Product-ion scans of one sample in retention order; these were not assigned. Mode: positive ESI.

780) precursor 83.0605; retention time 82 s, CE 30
56.050 ... 2, 83.061 ... 100

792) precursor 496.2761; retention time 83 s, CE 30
52.345 ... 85, 53.054 ... 77, 59.705 ... 85, 105.585 ... 92, 119.373 ... 85, 126.282 ... 86, 142.520 ... 79, 175.752 ... 79
201.228 ... 83, 251.573 ... 88, 421.145 ... 100

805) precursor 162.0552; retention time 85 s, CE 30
162.055 ... 100, 162.089 ... 1

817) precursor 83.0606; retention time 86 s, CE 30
56.050 ... 2, 83.061 ... 100

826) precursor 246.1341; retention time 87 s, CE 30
166.050 ... 29, 197.139 ... 100, 228.187 ... 22, 238.882 ... 18

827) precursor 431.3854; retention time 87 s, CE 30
78.999 ... 67, 81.070 ... 100, 93.085 ... 58, 95.085 ... 79, 107.085 ... 93, 109.100 ... 72, 136.862 ... 70, 371.124 ... 85

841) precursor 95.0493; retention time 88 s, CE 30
67.054 ... 44, 95.049 ... 100

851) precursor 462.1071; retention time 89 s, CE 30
135.928 ... 16, 196.961 ... 100, 304.185 ... 29, 388.094 ... 16

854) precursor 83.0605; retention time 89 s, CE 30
56.050 ... 2, 83.061 ... 100

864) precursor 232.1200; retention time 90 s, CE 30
110.060 ... 12, 152.071 ... 100, 152.101 ... 1

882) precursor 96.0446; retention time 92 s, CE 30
68.050 ... 3, 96.045 ... 100

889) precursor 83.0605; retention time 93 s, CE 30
56.050 ... 2, 83.061 ... 100

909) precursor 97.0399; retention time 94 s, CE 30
69.045 ... 38, 97.040 ... 100

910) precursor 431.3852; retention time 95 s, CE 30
81.070 ... 100, 83.086 ... 97, 95.085 ... 92, 97.101 ... 77, 109.101 ... 86, 173.133 ... 74, 274.266 ... 70, 416.205 ... 86

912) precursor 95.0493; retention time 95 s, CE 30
67.054 ... 29, 95.050 ... 100

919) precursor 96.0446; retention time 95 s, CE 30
68.050 ... 5, 70.625 ... 1, 96.045 ... 100

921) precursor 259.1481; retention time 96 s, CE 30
110.043 ... 79, 161.134 ... 100, 174.035 ... 88, 176.920 ... 85

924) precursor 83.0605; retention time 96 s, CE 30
56.050 ... 2, 83.061 ... 100

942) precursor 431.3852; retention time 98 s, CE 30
51.080 ... 39, 62.956 ... 39, 81.070 ... 100, 95.086 ... 73, 99.053 ... 41, 175.149 ... 53, 228.196 ... 56, 408.491 ... 50

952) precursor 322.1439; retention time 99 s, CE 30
78.736 ... 100, 118.291 ... 83, 158.370 ... 87, 262.568 ... 94

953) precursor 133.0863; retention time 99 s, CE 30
53.124 ... 95, 54.885 ... 98, 62.724 ... 84, 75.120 ... 86, 89.060 ... 100, 89.498 ... 88, 90.787 ... 79, 111.945 ... 82

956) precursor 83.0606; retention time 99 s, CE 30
56.050 ... 2, 83.061 ... 100

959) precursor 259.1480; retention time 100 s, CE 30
50.087 ... 84, 51.009 ... 73, 63.464 ... 75, 71.140 ... 68, 71.842 ... 69, 72.634 ... 91, 80.297 ... 91, 81.034 ... 76
115.051 ... 100

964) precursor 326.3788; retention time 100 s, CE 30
186.222 ... 3, 326.379 ... 100

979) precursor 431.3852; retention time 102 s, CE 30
81.070 ... 100, 95.086 ... 92, 107.087 ... 53, 149.068 ... 53, 163.149 ... 59, 173.134 ... 48, 228.198 ... 58

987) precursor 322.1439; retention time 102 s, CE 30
75.003 ... 52, 200.242 ... 100, 221.837 ... 56, 277.085 ... 90

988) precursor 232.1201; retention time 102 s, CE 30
110.060 ... 12, 152.071 ... 100

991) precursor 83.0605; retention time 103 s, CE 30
56.050 ... 2, 83.061 ... 100

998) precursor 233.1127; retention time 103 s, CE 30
110.060 ... 4, 111.064 ... 9, 142.997 ... 1, 152.071 ... 11, 153.074 ... 100, 160.023 ... 1, 216.087 ... 1

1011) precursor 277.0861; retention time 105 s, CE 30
56.974 ... 53, 72.086 ... 72, 197.037 ... 100, 261.870 ... 66

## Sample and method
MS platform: Thermo Q Exactive Plus Orbitrap
Run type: pooled QC
Method: HILIC, positive mode
Sample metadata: material: Jejunum
Title: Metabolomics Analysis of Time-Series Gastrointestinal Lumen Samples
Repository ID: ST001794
